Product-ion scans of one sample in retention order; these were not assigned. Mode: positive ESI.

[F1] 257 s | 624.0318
VERY STRONG (above 50% of base peak): [622.0286]
MEDIUM (4-15%): [477.9877 / 540.0036 / 558.0143]
WEAK (below 4%): [393.9687 / 455.9857 / 475.9916]

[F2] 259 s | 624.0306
VERY STRONG (above 50% of base peak): [622.0290]
MEDIUM (4-15%): [477.9878 / 540.0044]
WEAK (below 4%): [393.9687 / 413.9747 / 455.9854 / 475.9917 / 558.0148 / 624.0306]

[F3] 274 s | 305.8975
VERY STRONG (above 50% of base peak): [190.8708]
STRONG (15-50%): [143.8605 / 172.8592 / 173.8681 / 208.8821 / 217.8547 / 226.8885 / 235.8674 / 246.8643 / 264.8708]

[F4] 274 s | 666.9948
VERY STRONG (above 50% of base peak): [622.0251]
MEDIUM (4-15%): [477.9848 / 519.9971 / 539.9950 / 623.0276 / 624.0381]
WEAK (below 4%): [393.9775 / 455.9885 / 621.9407 / 622.7250]

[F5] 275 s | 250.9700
VERY STRONG (above 50% of base peak): [115.9586]
STRONG (15-50%): [133.9698]
MEDIUM (4-15%): [69.0939 / 109.9686 / 116.9599 / 135.9687 / 174.8962 / 185.9297 / 200.9020 / 201.8668]

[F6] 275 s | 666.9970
VERY STRONG (above 50% of base peak): [622.0258]
MEDIUM (4-15%): [455.9789 / 477.9899 / 519.9999 / 540.0025 / 558.0095 / 602.0148 / 623.0278 / 624.0284]
WEAK (below 4%): [602.0895]

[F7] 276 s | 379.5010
VERY STRONG (above 50% of base peak): [115.9581]
STRONG (15-50%): [176.8945 / 186.9611 / 222.8978 / 240.9085 / 247.9312 / 311.9456 / 313.2052 / 331.9521 / 355.1843]

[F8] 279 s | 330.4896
VERY STRONG (above 50% of base peak): [172.8613 / 190.8712 / 200.8676 / 226.8926]
STRONG (15-50%): [202.8689 / 208.8805 / 218.8688 / 236.8746 / 246.8586 / 264.8732]

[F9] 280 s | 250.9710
VERY STRONG (above 50% of base peak): [115.9591]
STRONG (15-50%): [133.9685]
MEDIUM (4-15%): [113.9628 / 114.9656 / 131.9769 / 134.9744 / 135.9757 / 216.9398 / 217.9364 / 235.9447]

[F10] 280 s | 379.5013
VERY STRONG (above 50% of base peak): [115.9589]
STRONG (15-50%): [222.9010 / 243.9379 / 247.9326 / 287.9460 / 311.9429 / 313.1419 / 337.1829 / 353.1816 / 355.1909]

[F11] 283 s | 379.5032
VERY STRONG (above 50% of base peak): [115.9596]
STRONG (15-50%): [113.9637 / 133.9694 / 202.9762 / 204.8883 / 254.9249 / 313.2042 / 335.1640 / 336.1631 / 373.9544]

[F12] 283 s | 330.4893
VERY STRONG (above 50% of base peak): [172.8595 / 190.8701 / 208.8806 / 226.8932]
STRONG (15-50%): [156.8656 / 202.8711 / 218.8641 / 236.8764 / 264.8724 / 282.8825]

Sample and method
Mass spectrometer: maXis
Run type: blank
Method: aqueous extract, maXis
Title: Human dataset
Tags: Human, Gastrointestinal tract
Repository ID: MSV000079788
